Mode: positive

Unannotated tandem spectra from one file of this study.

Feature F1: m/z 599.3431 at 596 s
-----
54.0096; I=12
68.0123; I=2
130.1597; I=3
273.0979; I=3
329.1616; I=20
330.1643; I=4
361.2237; I=5
367.2749; I=3
401.2853; I=1
403.2352; I=51
404.2378; I=11
405.2398; I=2
420.2608; I=4
425.2175; I=100
426.2210; I=21
427.2223; I=4
429.3738; I=1
448.2919; I=2
555.3170; I=1
576.3303; I=1
594.3857; I=1
599.3431; I=4
-----

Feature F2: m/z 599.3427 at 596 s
-----
599.3436; I=100
-----

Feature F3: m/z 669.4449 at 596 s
-----
227.2020; I=100
571.4731; I=9
641.4495; I=7
669.4502; I=20
-----

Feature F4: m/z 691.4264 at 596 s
-----
54.0094; I=21
130.1591; I=6
329.1608; I=18
403.2344; I=44
404.2368; I=10
425.2167; I=100
426.2199; I=21
429.3729; I=6
599.3414; I=5
625.4169; I=5
642.4442; I=24
643.3705; I=5
643.4455; I=9
647.3995; I=18
648.4023; I=6
661.3777; I=5
669.4435; I=17
670.4465; I=7
686.4713; I=83
687.4726; I=34
688.4747; I=8
691.4268; I=58
-----

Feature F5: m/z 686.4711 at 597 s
-----
73.0289; I=3
133.0860; I=1
205.1089; I=1
227.2030; I=58
271.2298; I=1
359.2843; I=1
641.4534; I=1
669.4477; I=1
686.4749; I=100
-----

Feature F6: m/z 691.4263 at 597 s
-----
491.2483; I=1
645.4218; I=1
689.2528; I=1
691.4284; I=100
-----

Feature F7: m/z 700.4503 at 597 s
-----
700.4500; I=100
-----

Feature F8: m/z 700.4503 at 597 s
-----
267.2700; I=23
341.3057; I=87
359.3173; I=100
521.3701; I=8
700.4505; I=30
-----

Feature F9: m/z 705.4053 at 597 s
-----
705.4049; I=100
-----

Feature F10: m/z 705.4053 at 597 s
-----
543.3530; I=8
703.2004; I=1
705.4086; I=100
-----

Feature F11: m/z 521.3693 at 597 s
-----
341.3097; I=100
-----

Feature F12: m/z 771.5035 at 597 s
-----
771.5068; I=100
-----

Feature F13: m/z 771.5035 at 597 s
-----
227.2024; I=3
517.4057; I=3
591.4442; I=6
609.4564; I=98
753.4950; I=3
771.5093; I=100
-----

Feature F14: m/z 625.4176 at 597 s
-----
227.2018; I=100
597.4250; I=8
625.4199; I=18
-----

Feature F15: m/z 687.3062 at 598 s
-----
687.3047; I=100
-----

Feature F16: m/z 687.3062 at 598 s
-----
448.1932; I=3
468.2570; I=2
480.2197; I=4
496.2511; I=3
497.2595; I=3
498.2692; I=5
508.2181; I=2
524.2498; I=2
525.2559; I=3
539.2698; I=3
540.2780; I=3
563.2328; I=2
567.2658; I=5
584.2697; I=3
585.2809; I=2
594.2542; I=7
599.2942; I=2
612.2656; I=7
613.2739; I=2
627.2889; I=9
655.2849; I=13
687.3124; I=100
-----

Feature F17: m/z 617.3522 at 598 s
-----
617.3531; I=100
-----

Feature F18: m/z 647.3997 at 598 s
-----
54.0095; I=28
130.1592; I=7
329.1611; I=9
359.3162; I=5
403.2343; I=23
425.2166; I=54
426.2196; I=12
429.3730; I=7
521.3698; I=7
573.3253; I=7
581.3904; I=6
598.4176; I=32
599.4199; I=11
603.3734; I=28
604.3765; I=9
617.3516; I=6
625.4172; I=17
626.4207; I=6
642.4449; I=100
643.4469; I=34
644.4500; I=8
647.4003; I=67
-----

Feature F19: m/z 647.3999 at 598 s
-----
601.3926; I=1
645.3698; I=1
647.4017; I=100
-----

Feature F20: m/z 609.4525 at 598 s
-----
609.4530; I=100
-----

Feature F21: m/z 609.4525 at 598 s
-----
609.4542; I=100
-----

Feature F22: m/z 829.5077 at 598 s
-----
829.5104; I=100
-----

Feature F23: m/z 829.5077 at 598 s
-----
425.2166; I=1
426.2202; I=2
427.2225; I=1
535.2891; I=6
829.5148; I=100
-----

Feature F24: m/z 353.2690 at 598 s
-----
353.2701; I=100
-----

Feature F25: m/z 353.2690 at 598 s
-----
67.0544; I=23
77.0387; I=6
79.0543; I=17
81.0700; I=22
91.0543; I=11
93.0699; I=19
95.0859; I=17
105.0705; I=7
107.0854; I=11
109.1019; I=8
121.1017; I=14
131.0856; I=11
135.1176; I=13
145.1007; I=7
149.1328; I=10
159.1173; I=6
163.1487; I=9
173.1336; I=8
243.2130; I=24
261.2243; I=100
335.2604; I=9
353.2730; I=51
-----

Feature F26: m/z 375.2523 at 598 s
-----
375.2524; I=100
-----

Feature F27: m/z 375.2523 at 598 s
-----
375.2527; I=100
-----

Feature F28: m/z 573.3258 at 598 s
-----
501.3041; I=4
573.3290; I=100
-----

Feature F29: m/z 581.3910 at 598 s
-----
227.2020; I=100
-----

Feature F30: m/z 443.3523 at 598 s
-----
443.3526; I=100
-----

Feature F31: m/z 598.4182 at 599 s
-----
73.0288; I=4
227.2025; I=97
553.3998; I=3
581.3979; I=1
598.4224; I=100
-----

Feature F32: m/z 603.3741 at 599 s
-----
557.3651; I=1
603.3732; I=100
-----

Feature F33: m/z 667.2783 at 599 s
-----
667.2821; I=100
-----

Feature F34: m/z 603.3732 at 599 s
-----
54.0094; I=30
68.0122; I=5
130.1592; I=8
329.1609; I=7
403.2335; I=15
425.2164; I=37
426.2192; I=8
429.3725; I=8
524.3702; I=14
529.2991; I=11
537.3642; I=5
554.3911; I=34
555.3937; I=11
559.3470; I=38
560.3500; I=11
573.3250; I=8
581.3906; I=15
582.3948; I=6
598.4178; I=100
599.4209; I=35
600.4224; I=10
603.3734; I=81
-----

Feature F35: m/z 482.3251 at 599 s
-----
341.3074; I=100
482.3293; I=60
-----

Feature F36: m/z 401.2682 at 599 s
-----
401.2669; I=100
-----

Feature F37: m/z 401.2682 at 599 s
-----
401.2679; I=100
-----

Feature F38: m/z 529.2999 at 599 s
-----
457.2748; I=4
529.2999; I=100
-----

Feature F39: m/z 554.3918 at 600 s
-----
73.0282; I=3
227.2017; I=100
509.3710; I=3
554.3937; I=79
-----

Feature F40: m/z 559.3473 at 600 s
-----
513.3445; I=1
559.3495; I=100
-----

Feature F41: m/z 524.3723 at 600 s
-----
524.3729; I=100
-----

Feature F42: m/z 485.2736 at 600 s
-----
413.2549; I=8
485.2754; I=100
-----

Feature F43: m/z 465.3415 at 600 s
-----
465.3350; I=100
-----

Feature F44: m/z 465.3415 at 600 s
-----
465.3356; I=100
-----

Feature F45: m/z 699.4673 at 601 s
-----
54.0093; I=28
275.2598; I=45
297.2419; I=98
298.2455; I=16
319.2857; I=12
341.2685; I=31
425.2170; I=18
466.3396; I=13
471.2955; I=40
472.2983; I=10
510.3663; I=56
511.3685; I=15
515.3222; I=100
516.3246; I=26
549.2524; I=39
550.2560; I=15
554.3925; I=22
559.3481; I=29
560.3512; I=9
571.4922; I=9
579.2628; I=15
699.4684; I=12
-----

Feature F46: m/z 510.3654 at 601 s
-----
57.0699; I=1
73.0283; I=2
227.2023; I=100
465.3430; I=3
510.3683; I=48
-----

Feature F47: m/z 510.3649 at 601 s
-----
54.0095; I=26
130.1593; I=7
227.2011; I=7
275.2596; I=52
276.2627; I=9
292.2851; I=7
297.2417; I=100
298.2451; I=17
319.2854; I=13
341.2678; I=33
342.2706; I=6
385.2932; I=6
403.2332; I=8
425.2158; I=17
429.3715; I=7
441.2465; I=5
466.3387; I=15
471.2943; I=41
472.2968; I=11
485.2729; I=8
493.3376; I=10
510.3650; I=79
-----

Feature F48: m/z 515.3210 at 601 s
-----
515.3239; I=100
-----

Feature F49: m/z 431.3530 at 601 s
-----
431.3539; I=100
-----

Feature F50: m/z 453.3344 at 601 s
-----
453.3355; I=100
-----

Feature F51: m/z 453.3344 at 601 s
-----
451.9188; I=1
453.3372; I=100
-----

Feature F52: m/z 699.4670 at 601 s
-----
297.2411; I=10
365.1943; I=5
425.2158; I=100
681.5452; I=5
-----

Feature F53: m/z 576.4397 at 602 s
-----
576.4404; I=100
-----

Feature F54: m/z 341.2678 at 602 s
-----
341.2686; I=100
-----

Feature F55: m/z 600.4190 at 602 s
-----
600.3469; I=42
600.4165; I=100
-----

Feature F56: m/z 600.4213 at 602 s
-----
54.0092; I=18
227.2016; I=6
275.2601; I=23
297.2424; I=46
298.2457; I=8
319.2863; I=9
341.2687; I=22
425.2177; I=11
427.2695; I=19
429.3740; I=6
466.3409; I=33
467.3440; I=9
471.2968; I=100
472.3002; I=24
473.3024; I=6
510.3673; I=16
515.3229; I=28
516.3254; I=8
554.3929; I=6
559.3484; I=7
583.4182; I=9
600.4211; I=14
-----

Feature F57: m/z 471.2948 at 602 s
-----
469.8237; I=1
471.2995; I=100
-----

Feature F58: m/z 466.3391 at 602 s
-----
227.2017; I=100
421.3165; I=2
466.3388; I=20
-----

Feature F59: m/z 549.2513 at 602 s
-----
549.2530; I=100
-----

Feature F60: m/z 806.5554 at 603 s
-----
806.5540; I=100
-----

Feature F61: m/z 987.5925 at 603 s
-----
987.5948; I=100
-----

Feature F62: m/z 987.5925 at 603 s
-----
731.3469; I=3
987.5900; I=100
-----

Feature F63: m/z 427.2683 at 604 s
-----
425.9306; I=1
427.2687; I=100
-----
